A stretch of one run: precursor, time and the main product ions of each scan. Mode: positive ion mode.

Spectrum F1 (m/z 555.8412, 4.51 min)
|| M/Z || Rel. Int. [%] ||
|| 103.0746 || 100 ||
|| 147.1033 || 43 ||
|| 161.1179 || 64 ||
|| 162.0958 || 52 ||
|| 165.0243 || 40 ||
|| 177.1092 || 58 ||
|| 274.8815 || 38 ||
|| 398.2447 || 40 ||
|| 403.3398 || 38 ||
|| 521.8077 || 40 ||

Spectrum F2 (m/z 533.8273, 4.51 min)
|| M/Z || Rel. Int. [%] ||
|| 103.0717 || 100 ||
|| 104.1037 || 41 ||
|| 117.0926 || 52 ||
|| 215.1344 || 43 ||
|| 303.8284 || 40 ||
|| 338.9904 || 42 ||
|| 369.3991 || 64 ||
|| 398.9656 || 47 ||
|| 498.4981 || 59 ||
|| 507.4885 || 43 ||

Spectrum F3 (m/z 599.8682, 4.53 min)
|| M/Z || Rel. Int. [%] ||
|| 87.0418 || 38 ||
|| 103.0735 || 54 ||
|| 117.0895 || 48 ||
|| 131.1105 || 38 ||
|| 177.1117 || 77 ||
|| 195.1136 || 33 ||
|| 356.0675 || 35 ||
|| 567.3289 || 39 ||
|| 578.3330 || 33 ||
|| 599.8732 || 100 ||

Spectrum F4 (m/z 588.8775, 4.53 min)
|| M/Z || Rel. Int. [%] ||
|| 103.0735 || 90 ||
|| 104.0785 || 49 ||
|| 117.0944 || 68 ||
|| 147.1021 || 73 ||
|| 177.1073 || 100 ||
|| 209.1398 || 50 ||
|| 340.1848 || 59 ||
|| 417.4822 || 53 ||
|| 495.9977 || 56 ||
|| 571.6662 || 59 ||

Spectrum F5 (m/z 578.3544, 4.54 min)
|| M/Z || Rel. Int. [%] ||
|| 88.0512 || 81 ||
|| 161.1195 || 100 ||
|| 191.1297 || 92 ||
|| 205.1351 || 77 ||
|| 219.1544 || 77 ||
|| 231.1402 || 77 ||
|| 235.1535 || 76 ||
|| 258.9090 || 88 ||
|| 397.8398 || 83 ||
|| 562.7766 || 92 ||

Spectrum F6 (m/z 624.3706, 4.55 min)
|| M/Z || Rel. Int. [%] ||
|| 133.0707 || 16 ||
|| 133.0813 || 15 ||
|| 147.0987 || 22 ||
|| 177.1217 || 18 ||
|| 188.0059 || 17 ||
|| 210.1007 || 14 ||
|| 562.4797 || 17 ||
|| 621.8902 || 27 ||
|| 622.0418 || 55 ||
|| 624.3730 || 100 ||

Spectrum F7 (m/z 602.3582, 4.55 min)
|| M/Z || Rel. Int. [%] ||
|| 89.0566 || 15 ||
|| 117.0936 || 15 ||
|| 221.1308 || 16 ||
|| 244.1499 || 16 ||
|| 371.2978 || 15 ||
|| 421.9936 || 16 ||
|| 490.3089 || 15 ||
|| 563.7188 || 15 ||
|| 600.3836 || 29 ||
|| 602.3523 || 100 ||

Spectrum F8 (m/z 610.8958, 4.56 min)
|| M/Z || Rel. Int. [%] ||
|| 103.0756 || 100 ||
|| 133.0855 || 52 ||
|| 147.1008 || 21 ||
|| 297.1969 || 28 ||
|| 332.1979 || 22 ||
|| 414.3856 || 19 ||
|| 437.8512 || 22 ||
|| 482.7862 || 17 ||
|| 564.9808 || 20 ||
|| 609.3669 || 20 ||

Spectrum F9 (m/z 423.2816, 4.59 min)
|| M/Z || Rel. Int. [%] ||
|| 170.9717 || 2 ||
|| 191.1244 || 1 ||
|| 240.2311 || 100 ||
|| 241.2327 || 18 ||
|| 311.2070 || 1 ||
|| 338.3264 || 2 ||
|| 343.1927 || 1 ||
|| 406.2639 || 1 ||
|| 415.0468 || 1 ||
|| 423.2872 || 100 ||

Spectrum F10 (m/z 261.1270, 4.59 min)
|| M/Z || Rel. Int. [%] ||
|| 176.9529 || 8 ||
|| 196.9187 || 7 ||
|| 201.1369 || 12 ||
|| 210.1406 || 7 ||
|| 214.0454 || 7 ||
|| 240.2290 || 24 ||
|| 249.1310 || 22 ||
|| 250.1371 || 9 ||
|| 258.1280 || 16 ||
|| 261.1308 || 100 ||

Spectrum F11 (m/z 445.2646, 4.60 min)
|| M/Z || Rel. Int. [%] ||
|| 95.0835 || 11 ||
|| 206.0454 || 15 ||
|| 240.2305 || 78 ||
|| 241.2461 || 15 ||
|| 307.2693 || 14 ||
|| 415.8974 || 12 ||
|| 420.3401 || 8 ||
|| 425.0240 || 8 ||
|| 427.4854 || 7 ||
|| 445.2681 || 100 ||

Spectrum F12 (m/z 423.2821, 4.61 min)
|| M/Z || Rel. Int. [%] ||
|| 110.0722 || 3 ||
|| 136.0730 || 2 ||
|| 183.1691 || 4 ||
|| 240.2326 || 100 ||
|| 241.2356 || 13 ||
|| 326.8642 || 2 ||
|| 341.0526 || 3 ||
|| 386.3257 || 2 ||
|| 421.7262 || 2 ||
|| 423.2870 || 84 ||

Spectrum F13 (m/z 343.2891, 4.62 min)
|| M/Z || Rel. Int. [%] ||
|| 183.1744 || 2 ||
|| 240.2316 || 100 ||
|| 241.2347 || 16 ||
|| 343.2927 || 17 ||

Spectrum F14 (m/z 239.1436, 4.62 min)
|| M/Z || Rel. Int. [%] ||
|| 89.0576 || 59 ||
|| 159.0510 || 100 ||
|| 216.0138 || 57 ||
|| 221.0310 || 40 ||
|| 221.1500 || 31 ||
|| 239.1440 || 60 ||

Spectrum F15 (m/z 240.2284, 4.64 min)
|| M/Z || Rel. Int. [%] ||
|| 99.9478 || 5 ||
|| 133.0863 || 6 ||
|| 175.9450 || 12 ||
|| 175.9684 || 5 ||
|| 183.9503 || 10 ||
|| 195.1176 || 10 ||
|| 199.1126 || 7 ||
|| 223.0972 || 3 ||
|| 240.2312 || 100 ||

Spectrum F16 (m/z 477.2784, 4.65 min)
|| M/Z || Rel. Int. [%] ||
|| 117.0894 || 20 ||
|| 133.0840 || 18 ||
|| 165.0984 || 21 ||
|| 194.1152 || 20 ||
|| 233.1495 || 19 ||
|| 302.9098 || 22 ||
|| 338.8939 || 17 ||
|| 352.8679 || 26 ||
|| 475.3138 || 21 ||
|| 477.2845 || 100 ||

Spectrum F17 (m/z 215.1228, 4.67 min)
|| M/Z || Rel. Int. [%] ||
|| 105.0539 || 100 ||
|| 123.0634 || 14 ||
|| 156.0215 || 9 ||
|| 156.9598 || 8 ||
|| 169.0939 || 5 ||
|| 171.1924 || 2 ||
|| 203.2343 || 2 ||
|| 215.1251 || 14 ||

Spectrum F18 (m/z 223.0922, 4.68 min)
|| M/Z || Rel. Int. [%] ||
|| 139.0850 || 17 ||
|| 149.0240 || 56 ||
|| 157.9364 || 21 ||
|| 167.0443 || 14 ||
|| 177.0544 || 100 ||
|| 178.0531 || 11 ||
|| 206.9799 || 10 ||
|| 217.0125 || 15 ||

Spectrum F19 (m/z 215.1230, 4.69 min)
|| M/Z || Rel. Int. [%] ||
|| 105.0545 || 100 ||
|| 105.1219 || 7 ||
|| 123.1289 || 9 ||
|| 203.8979 || 14 ||
|| 215.1262 || 30 ||

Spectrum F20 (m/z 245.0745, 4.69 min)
|| M/Z || Rel. Int. [%] ||
|| 178.0408 || 100 ||
|| 228.1258 || 19 ||

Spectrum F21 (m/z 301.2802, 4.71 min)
|| M/Z || Rel. Int. [%] ||
|| 109.0975 || 2 ||
|| 133.1111 || 3 ||
|| 155.0012 || 4 ||
|| 183.1733 || 3 ||
|| 236.0375 || 3 ||
|| 240.2316 || 100 ||
|| 241.2332 || 29 ||
|| 265.8985 || 3 ||
|| 299.3062 || 2 ||
|| 301.2839 || 61 ||

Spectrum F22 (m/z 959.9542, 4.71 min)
|| M/Z || Rel. Int. [%] ||
|| 236.0919 || 8 ||
|| 382.9600 || 7 ||
|| 456.8573 || 10 ||
|| 542.2476 || 11 ||
|| 634.8461 || 11 ||
|| 642.7595 || 7 ||
|| 775.8598 || 13 ||
|| 853.2022 || 8 ||
|| 926.7335 || 12 ||
|| 959.9670 || 100 ||

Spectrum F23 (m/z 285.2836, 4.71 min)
|| M/Z || Rel. Int. [%] ||
|| 186.9953 || 16 ||
|| 230.9317 || 7 ||
|| 231.9278 || 13 ||
|| 240.2288 || 100 ||
|| 241.2260 || 14 ||
|| 241.2951 || 18 ||
|| 245.0159 || 15 ||
|| 267.9562 || 13 ||
|| 268.1005 || 16 ||
|| 268.1439 || 15 ||

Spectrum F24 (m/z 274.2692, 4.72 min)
|| M/Z || Rel. Int. [%] ||
|| 133.0648 || 53 ||
|| 149.0324 || 64 ||
|| 216.9125 || 90 ||
|| 236.9421 || 62 ||
|| 239.0396 || 45 ||
|| 254.9272 || 58 ||
|| 257.2611 || 65 ||
|| 259.9611 || 100 ||
|| 262.9036 || 73 ||
|| 263.0556 || 65 ||

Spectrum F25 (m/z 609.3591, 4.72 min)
|| M/Z || Rel. Int. [%] ||
|| 103.0754 || 29 ||
|| 129.0912 || 32 ||
|| 133.0849 || 51 ||
|| 177.1107 || 55 ||
|| 243.1385 || 24 ||
|| 341.2054 || 24 ||
|| 481.0220 || 25 ||
|| 606.8810 || 32 ||
|| 607.3457 || 25 ||
|| 609.3654 || 100 ||

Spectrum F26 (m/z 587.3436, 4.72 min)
|| M/Z || Rel. Int. [%] ||
|| 103.0723 || 87 ||
|| 113.0570 || 66 ||
|| 117.0874 || 77 ||
|| 182.1132 || 49 ||
|| 234.0752 || 50 ||
|| 275.1547 || 50 ||
|| 438.7478 || 100 ||
|| 454.8132 || 64 ||
|| 580.5560 || 69 ||
|| 584.3397 || 56 ||

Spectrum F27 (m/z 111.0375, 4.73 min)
|| M/Z || Rel. Int. [%] ||
|| 79.0166 || 18 ||
|| 88.0207 || 8 ||
|| 100.0319 || 100 ||

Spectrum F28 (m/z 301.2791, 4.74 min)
|| M/Z || Rel. Int. [%] ||
|| 204.0461 || 10 ||
|| 240.2312 || 100 ||
|| 240.7287 || 2 ||
|| 241.2342 || 8 ||
|| 245.0765 || 12 ||
|| 262.9101 || 4 ||
|| 275.8916 || 2 ||
|| 277.9125 || 9 ||
|| 283.1656 || 10 ||
|| 283.1938 || 10 ||

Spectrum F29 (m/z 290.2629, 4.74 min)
|| M/Z || Rel. Int. [%] ||
|| 160.0468 || 31 ||
|| 188.0246 || 37 ||
|| 242.2459 || 100 ||
|| 244.9270 || 31 ||
|| 251.8944 || 34 ||
|| 254.9070 || 30 ||
|| 265.9186 || 41 ||
|| 271.2516 || 34 ||
|| 273.1362 || 37 ||
|| 277.9117 || 36 ||

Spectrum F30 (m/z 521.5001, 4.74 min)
|| M/Z || Rel. Int. [%] ||
|| 103.0777 || 38 ||
|| 127.0771 || 18 ||
|| 147.1039 || 21 ||
|| 191.1275 || 17 ||
|| 348.9766 || 21 ||
|| 475.2833 || 19 ||
|| 480.4619 || 19 ||
|| 498.4930 || 83 ||
|| 498.9912 || 21 ||
|| 507.4940 || 100 ||

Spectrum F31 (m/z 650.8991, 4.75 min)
|| M/Z || Rel. Int. [%] ||
|| 173.0957 || 76 ||
|| 221.1508 || 74 ||
|| 339.2183 || 74 ||
|| 409.2234 || 71 ||
|| 426.2686 || 70 ||
|| 483.7584 || 83 ||
|| 483.8224 || 100 ||
|| 506.8112 || 86 ||
|| 600.9571 || 61 ||
|| 608.2081 || 63 ||

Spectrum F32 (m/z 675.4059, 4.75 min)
|| M/Z || Rel. Int. [%] ||
|| 103.0743 || 43 ||
|| 175.1364 || 17 ||
|| 187.1297 || 14 ||
|| 251.0952 || 15 ||
|| 360.3277 || 17 ||
|| 477.3192 || 18 ||
|| 509.4134 || 26 ||
|| 522.4418 || 19 ||
|| 673.4488 || 20 ||
|| 675.3970 || 100 ||

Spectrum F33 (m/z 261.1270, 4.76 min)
|| M/Z || Rel. Int. [%] ||
|| 169.1700 || 1 ||
|| 221.1629 || 4 ||
|| 232.9129 || 7 ||
|| 259.2497 || 5 ||
|| 261.1298 || 100 ||

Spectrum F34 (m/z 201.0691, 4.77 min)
|| M/Z || Rel. Int. [%] ||
|| 155.0835 || 65 ||
|| 160.9653 || 42 ||
|| 177.9518 || 100 ||
|| 177.9813 || 62 ||
|| 182.9826 || 77 ||

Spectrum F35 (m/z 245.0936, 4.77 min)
|| M/Z || Rel. Int. [%] ||
|| 210.0982 || 11 ||
|| 245.0938 || 100 ||

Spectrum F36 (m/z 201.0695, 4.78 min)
|| M/Z || Rel. Int. [%] ||
|| 200.1066 || 30 ||
|| 200.2354 || 20 ||
|| 201.0746 || 100 ||
|| 201.1090 || 52 ||

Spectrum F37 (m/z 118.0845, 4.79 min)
|| M/Z || Rel. Int. [%] ||
|| 97.0122 || 18 ||
|| 118.0855 || 100 ||

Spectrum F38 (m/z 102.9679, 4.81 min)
|| M/Z || Rel. Int. [%] ||
|| 79.0182 || 25 ||
|| 84.9582 || 70 ||
|| 84.9874 || 27 ||
|| 88.0235 || 100 ||
|| 88.0815 || 4 ||

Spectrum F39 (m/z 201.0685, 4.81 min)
|| M/Z || Rel. Int. [%] ||
|| 176.9701 || 83 ||
|| 178.9726 || 92 ||
|| 183.0269 || 22 ||
|| 184.9399 || 100 ||

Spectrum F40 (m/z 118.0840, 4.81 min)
|| M/Z || Rel. Int. [%] ||
|| 108.5190 || 13 ||
|| 115.4988 || 14 ||
|| 118.0856 || 100 ||

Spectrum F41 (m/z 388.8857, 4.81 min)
|| M/Z || Rel. Int. [%] ||
|| 229.1053 || 37 ||
|| 253.9119 || 39 ||
|| 274.8945 || 50 ||
|| 298.8365 || 33 ||
|| 334.8616 || 39 ||
|| 350.8775 || 41 ||
|| 351.8646 || 43 ||
|| 370.8796 || 45 ||
|| 386.8750 || 47 ||
|| 388.8878 || 100 ||

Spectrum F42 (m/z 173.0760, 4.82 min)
|| M/Z || Rel. Int. [%] ||
|| 107.0469 || 9 ||
|| 141.9448 || 8 ||
|| 153.9562 || 6 ||
|| 154.9734 || 8 ||
|| 167.9503 || 12 ||
|| 173.0797 || 100 ||

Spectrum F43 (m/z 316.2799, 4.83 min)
|| M/Z || Rel. Int. [%] ||
|| 214.2145 || 11 ||
|| 250.2542 || 28 ||
|| 263.2330 || 9 ||
|| 278.2478 || 13 ||
|| 280.2629 || 100 ||
|| 281.2673 || 34 ||
|| 282.2631 || 6 ||
|| 298.2725 || 24 ||
|| 299.2784 || 9 ||
|| 306.9005 || 6 ||

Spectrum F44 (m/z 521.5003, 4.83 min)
|| M/Z || Rel. Int. [%] ||
|| 248.9210 || 35 ||
|| 336.8755 || 28 ||
|| 409.9727 || 24 ||
|| 424.5011 || 25 ||
|| 433.9953 || 27 ||
|| 451.5047 || 28 ||
|| 498.5004 || 49 ||
|| 507.5052 || 100 ||
|| 509.5272 || 24 ||
|| 519.3239 || 28 ||

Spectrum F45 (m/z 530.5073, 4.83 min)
|| M/Z || Rel. Int. [%] ||
|| 261.1456 || 14 ||
|| 313.8422 || 17 ||
|| 320.9128 || 18 ||
|| 323.2168 || 14 ||
|| 508.2964 || 14 ||
|| 510.9352 || 14 ||
|| 516.3799 || 16 ||
|| 520.9243 || 23 ||
|| 528.3178 || 100 ||
|| 528.8184 || 37 ||

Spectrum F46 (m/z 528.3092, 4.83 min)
|| M/Z || Rel. Int. [%] ||
|| 103.0749 || 38 ||
|| 180.1007 || 11 ||
|| 191.1308 || 11 ||
|| 250.1700 || 11 ||
|| 470.7875 || 16 ||
|| 506.8376 || 13 ||
|| 525.3252 || 15 ||
|| 526.3354 || 27 ||
|| 526.6613 || 15 ||
|| 528.3148 || 100 ||

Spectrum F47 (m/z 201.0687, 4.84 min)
|| M/Z || Rel. Int. [%] ||
|| 151.1171 || 12 ||
|| 159.9718 || 10 ||
|| 170.9650 || 7 ||
|| 172.9527 || 15 ||
|| 180.0886 || 4 ||
|| 184.9882 || 13 ||
|| 201.0719 || 100 ||

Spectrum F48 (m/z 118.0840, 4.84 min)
|| M/Z || Rel. Int. [%] ||
|| 100.0223 || 11 ||
|| 118.0850 || 100 ||

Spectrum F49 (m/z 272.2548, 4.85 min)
|| M/Z || Rel. Int. [%] ||
|| 189.0388 || 6 ||
|| 193.9359 || 1 ||
|| 216.9400 || 6 ||
|| 242.7866 || 3 ||
|| 243.0354 || 1 ||
|| 252.0417 || 7 ||
|| 254.9535 || 7 ||
|| 272.2588 || 100 ||

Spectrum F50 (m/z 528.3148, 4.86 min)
|| M/Z || Rel. Int. [%] ||
|| 103.0751 || 33 ||
|| 118.0938 || 10 ||
|| 131.1051 || 11 ||
|| 161.1109 || 10 ||
|| 343.1813 || 11 ||
|| 371.1990 || 11 ||
|| 498.4969 || 17 ||
|| 507.5047 || 15 ||
|| 525.8041 || 10 ||
|| 528.3150 || 100 ||

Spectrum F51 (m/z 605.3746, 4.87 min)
|| M/Z || Rel. Int. [%] ||
|| 103.0747 || 100 ||
|| 127.0739 || 15 ||
|| 147.1029 || 28 ||
|| 148.1011 || 15 ||
|| 161.1203 || 19 ||
|| 199.0949 || 23 ||
|| 209.1312 || 20 ||
|| 213.1111 || 14 ||
|| 321.1844 || 15 ||
|| 428.3398 || 16 ||

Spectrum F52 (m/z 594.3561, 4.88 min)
|| M/Z || Rel. Int. [%] ||
|| 103.0732 || 14 ||
|| 117.0897 || 11 ||
|| 129.0875 || 7 ||
|| 133.0846 || 9 ||
|| 147.0974 || 8 ||
|| 209.1381 || 8 ||
|| 591.8878 || 18 ||
|| 592.3718 || 9 ||
|| 592.6654 || 7 ||
|| 594.3566 || 100 ||

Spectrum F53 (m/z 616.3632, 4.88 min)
|| M/Z || Rel. Int. [%] ||
|| 103.0767 || 7 ||
|| 117.0899 || 7 ||
|| 180.1055 || 5 ||
|| 195.1231 || 5 ||
|| 246.9678 || 5 ||
|| 378.0453 || 5 ||
|| 486.1451 || 7 ||
|| 613.8847 || 12 ||
|| 614.3943 || 8 ||
|| 616.3702 || 100 ||

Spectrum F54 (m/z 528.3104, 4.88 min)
|| M/Z || Rel. Int. [%] ||
|| 103.0731 || 39 ||
|| 117.0901 || 19 ||
|| 133.0862 || 23 ||
|| 147.1023 || 23 ||
|| 165.1012 || 13 ||
|| 175.0794 || 15 ||
|| 364.3220 || 14 ||
|| 395.4850 || 19 ||
|| 498.4870 || 19 ||
|| 528.3167 || 100 ||

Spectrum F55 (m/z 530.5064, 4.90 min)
|| M/Z || Rel. Int. [%] ||
|| 103.0763 || 46 ||
|| 177.1128 || 42 ||
|| 231.1507 || 36 ||
|| 237.7954 || 40 ||
|| 362.8394 || 42 ||
|| 438.3409 || 37 ||
|| 448.9373 || 38 ||
|| 510.2413 || 37 ||
|| 528.3228 || 100 ||
|| 528.8224 || 93 ||

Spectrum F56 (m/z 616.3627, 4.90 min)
|| M/Z || Rel. Int. [%] ||
|| 103.0761 || 27 ||
|| 129.0948 || 14 ||
|| 133.0838 || 14 ||
|| 178.1156 || 16 ||
|| 221.1372 || 18 ||
|| 422.9333 || 19 ||
|| 447.2466 || 14 ||
|| 496.8167 || 14 ||
|| 549.2739 || 15 ||
|| 616.3660 || 100 ||

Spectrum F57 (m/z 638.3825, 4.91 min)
|| M/Z || Rel. Int. [%] ||
|| 104.0817 || 16 ||
|| 127.0798 || 11 ||
|| 299.1851 || 11 ||
|| 363.7935 || 12 ||
|| 443.7756 || 12 ||
|| 455.2732 || 11 ||
|| 493.8217 || 11 ||
|| 509.2987 || 11 ||
|| 635.9017 || 19 ||
|| 638.3882 || 100 ||

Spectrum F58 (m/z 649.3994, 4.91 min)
|| M/Z || Rel. Int. [%] ||
|| 89.0677 || 37 ||
|| 133.0841 || 100 ||
|| 188.9970 || 35 ||
|| 233.0638 || 35 ||
|| 422.2290 || 44 ||
|| 472.7455 || 46 ||
|| 555.2542 || 39 ||
|| 567.3210 || 40 ||
|| 637.4611 || 55 ||
|| 647.3596 || 56 ||

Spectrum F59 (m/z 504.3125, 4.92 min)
|| M/Z || Rel. Int. [%] ||
|| 103.0768 || 100 ||
|| 133.0841 || 44 ||
|| 205.1475 || 33 ||
|| 246.1475 || 35 ||
|| 254.8729 || 33 ||
|| 311.7054 || 36 ||
|| 329.8309 || 37 ||
|| 330.8736 || 48 ||
|| 451.4980 || 35 ||
|| 470.7942 || 36 ||

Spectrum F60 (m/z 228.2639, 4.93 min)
|| M/Z || Rel. Int. [%] ||
|| 212.2381 || 1 ||
|| 228.2673 || 100 ||

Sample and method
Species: Homo sapiens
Mass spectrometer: maXis
Preparation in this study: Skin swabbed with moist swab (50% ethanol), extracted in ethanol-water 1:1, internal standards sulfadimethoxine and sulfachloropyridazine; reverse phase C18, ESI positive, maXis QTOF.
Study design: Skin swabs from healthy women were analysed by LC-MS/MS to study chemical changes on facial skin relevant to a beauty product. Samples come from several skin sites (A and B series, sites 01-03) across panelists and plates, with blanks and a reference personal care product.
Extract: ethanol-water 1:1
Material: facial skin swab
Method: C18 reverse phase, ESI positive, maXis
Clinical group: healthy
Project: Shiseido skin samples
Repository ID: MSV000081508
